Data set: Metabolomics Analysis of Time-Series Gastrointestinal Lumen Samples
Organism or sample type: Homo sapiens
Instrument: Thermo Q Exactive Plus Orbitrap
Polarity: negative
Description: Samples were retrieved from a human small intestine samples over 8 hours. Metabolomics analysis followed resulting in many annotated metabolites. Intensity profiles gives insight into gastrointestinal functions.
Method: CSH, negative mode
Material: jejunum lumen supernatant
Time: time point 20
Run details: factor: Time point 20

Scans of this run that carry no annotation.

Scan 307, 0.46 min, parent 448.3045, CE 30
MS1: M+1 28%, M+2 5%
│ MZ │ Relative intensity │
│ 74.0230 │ 25 │
│ 112.0730 │ 1 │
│ 386.3056 │ 2 │
│ 448.3045 │ 100 │

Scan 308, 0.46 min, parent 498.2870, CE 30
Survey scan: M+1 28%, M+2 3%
│ MZ │ Relative intensity │
│ 304.2068 │ 1 │
│ 498.2870 │ 100 │

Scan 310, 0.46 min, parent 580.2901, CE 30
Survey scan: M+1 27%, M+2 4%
│ MZ │ Relative intensity │
│ 498.2871 │ 100 │

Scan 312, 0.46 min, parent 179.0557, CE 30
│ MZ │ Relative intensity │
│ 122.0342 │ 6 │
│ 158.9378 │ 1 │
│ 164.0321 │ 13 │
│ 179.0556 │ 100 │

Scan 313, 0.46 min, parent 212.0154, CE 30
│ MZ │ Relative intensity │
│ 92.0488 │ 30 │
│ 134.0262 │ 6 │
│ 136.0420 │ 21 │
│ 140.9999 │ 34 │
│ 146.0957 │ 50 │
│ 148.1113 │ 100 │
│ 156.0107 │ 21 │

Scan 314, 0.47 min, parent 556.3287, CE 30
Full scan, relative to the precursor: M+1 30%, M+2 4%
│ MZ │ Relative intensity │
│ 139.0779 │ 1 │
│ 556.3285 │ 100 │

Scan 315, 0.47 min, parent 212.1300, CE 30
│ MZ │ Relative intensity │
│ 92.0489 │ 36 │
│ 134.0263 │ 5 │
│ 136.0420 │ 23 │
│ 140.9996 │ 38 │
│ 146.0957 │ 50 │
│ 148.1114 │ 100 │
│ 156.0109 │ 20 │

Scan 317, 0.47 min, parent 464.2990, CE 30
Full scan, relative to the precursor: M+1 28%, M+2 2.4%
│ MZ │ Relative intensity │
│ 72.9911 │ 1 │
│ 74.0230 │ 16 │
│ 106.8577 │ 1 │
│ 113.9936 │ 1 │
│ 116.0725 │ 1 │
│ 177.0524 │ 1 │
│ 304.2237 │ 1 │
│ 334.6839 │ 1 │
│ 402.2996 │ 2 │
│ 464.2994 │ 100 │

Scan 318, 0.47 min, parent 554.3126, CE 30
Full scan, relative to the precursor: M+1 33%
│ MZ │ Relative intensity │
│ 196.9059 │ 3 │
│ 554.3126 │ 100 │

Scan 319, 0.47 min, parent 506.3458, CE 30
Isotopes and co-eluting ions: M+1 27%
│ MZ │ Relative intensity │
│ 74.0230 │ 4 │
│ 78.9025 │ 1 │
│ 184.8667 │ 1 │
│ 444.3451 │ 2 │
│ 448.3030 │ 2 │
│ 506.3458 │ 100 │

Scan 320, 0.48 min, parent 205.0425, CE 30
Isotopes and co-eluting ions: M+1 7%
│ MZ │ Relative intensity │
│ 163.0319 │ 81 │
│ 205.0424 │ 100 │

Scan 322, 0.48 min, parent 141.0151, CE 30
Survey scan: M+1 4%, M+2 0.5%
│ MZ │ Relative intensity │
│ 78.5627 │ 100 │
│ 104.6654 │ 85 │

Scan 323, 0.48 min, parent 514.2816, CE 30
│ MZ │ Relative intensity │
│ 75.8918 │ 2 │
│ 92.8662 │ 2 │
│ 122.9737 │ 8 │
│ 162.9296 │ 2 │
│ 197.8574 │ 2 │
│ 490.0561 │ 2 │
│ 514.2829 │ 100 │

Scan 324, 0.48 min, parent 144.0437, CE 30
│ MZ │ Relative intensity │
│ 81.7544 │ 1 │
│ 108.6347 │ 1 │
│ 116.0491 │ 2 │
│ 144.0437 │ 100 │

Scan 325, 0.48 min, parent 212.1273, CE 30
│ MZ │ Relative intensity │
│ 92.0488 │ 30 │
│ 134.0264 │ 5 │
│ 136.0420 │ 19 │
│ 140.9997 │ 34 │
│ 146.0958 │ 46 │
│ 148.1114 │ 100 │
│ 156.0107 │ 24 │

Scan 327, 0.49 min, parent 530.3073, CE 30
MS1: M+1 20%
│ MZ │ Relative intensity │
│ 74.0230 │ 19 │
│ 448.3044 │ 100 │
│ 470.2855 │ 7 │

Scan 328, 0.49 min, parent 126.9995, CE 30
│ MZ │ Relative intensity │
│ 74.9841 │ 100 │

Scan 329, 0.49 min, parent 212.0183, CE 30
│ MZ │ Relative intensity │
│ 92.0489 │ 32 │
│ 134.0263 │ 5 │
│ 136.0420 │ 26 │
│ 140.9997 │ 36 │
│ 146.0957 │ 50 │
│ 148.1113 │ 100 │
│ 156.0108 │ 23 │
│ 196.8601 │ 9 │

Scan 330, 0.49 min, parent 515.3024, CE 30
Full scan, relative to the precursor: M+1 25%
│ MZ │ Relative intensity │
│ 96.9584 │ 6 │
│ 290.7418 │ 1 │
│ 298.7578 │ 1 │
│ 302.0157 │ 1 │
│ 441.1165 │ 1 │
│ 515.3019 │ 100 │

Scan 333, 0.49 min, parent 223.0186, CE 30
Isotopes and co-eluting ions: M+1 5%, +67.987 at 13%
│ MZ │ Relative intensity │
│ 141.0151 │ 100 │

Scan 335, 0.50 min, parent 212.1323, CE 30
│ MZ │ Relative intensity │
│ 92.0488 │ 28 │
│ 134.0262 │ 6 │
│ 136.0419 │ 24 │
│ 140.9997 │ 34 │
│ 146.0958 │ 48 │
│ 148.1114 │ 100 │
│ 156.0107 │ 24 │

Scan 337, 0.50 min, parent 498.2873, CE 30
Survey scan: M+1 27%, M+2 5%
│ MZ │ Relative intensity │
│ 124.5681 │ 1 │
│ 197.3125 │ 2 │
│ 498.2870 │ 100 │

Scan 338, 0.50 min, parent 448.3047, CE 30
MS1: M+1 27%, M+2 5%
│ MZ │ Relative intensity │
│ 74.0230 │ 20 │
│ 112.0733 │ 1 │
│ 386.3040 │ 1 │
│ 404.3155 │ 2 │
│ 448.3045 │ 100 │

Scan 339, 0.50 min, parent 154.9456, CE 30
│ MZ │ Relative intensity │
│ 111.0188 │ 1 │
│ 154.9455 │ 100 │

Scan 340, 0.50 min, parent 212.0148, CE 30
│ MZ │ Relative intensity │
│ 92.0488 │ 34 │
│ 134.0264 │ 6 │
│ 136.0420 │ 22 │
│ 140.9998 │ 28 │
│ 146.0956 │ 47 │
│ 148.1114 │ 100 │
│ 156.0106 │ 20 │
│ 212.0114 │ 8 │

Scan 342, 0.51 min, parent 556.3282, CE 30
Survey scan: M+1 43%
│ MZ │ Relative intensity │
│ 81.2700 │ 1 │
│ 102.6529 │ 2 │
│ 128.1770 │ 1 │
│ 200.5412 │ 3 │
│ 331.9695 │ 2 │
│ 537.9976 │ 2 │
│ 556.3292 │ 100 │

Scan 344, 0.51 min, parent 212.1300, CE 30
│ MZ │ Relative intensity │
│ 92.0488 │ 31 │
│ 134.0260 │ 6 │
│ 136.0419 │ 25 │
│ 140.9998 │ 37 │
│ 146.0957 │ 53 │
│ 148.1114 │ 100 │
│ 156.0108 │ 22 │

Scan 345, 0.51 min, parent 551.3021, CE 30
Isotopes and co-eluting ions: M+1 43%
│ MZ │ Relative intensity │
│ 137.8217 │ 1 │
│ 137.8324 │ 1 │
│ 141.0149 │ 1 │
│ 203.0386 │ 1 │
│ 365.9168 │ 1 │
│ 390.1103 │ 1 │
│ 551.3022 │ 100 │

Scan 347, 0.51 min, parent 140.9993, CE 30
│ MZ │ Relative intensity │
│ 84.1159 │ 100 │

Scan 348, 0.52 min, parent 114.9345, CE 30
│ MZ │ Relative intensity │
│ 114.9345 │ 100 │
│ 115.0283 │ 1 │
│ 115.0746 │ 1 │
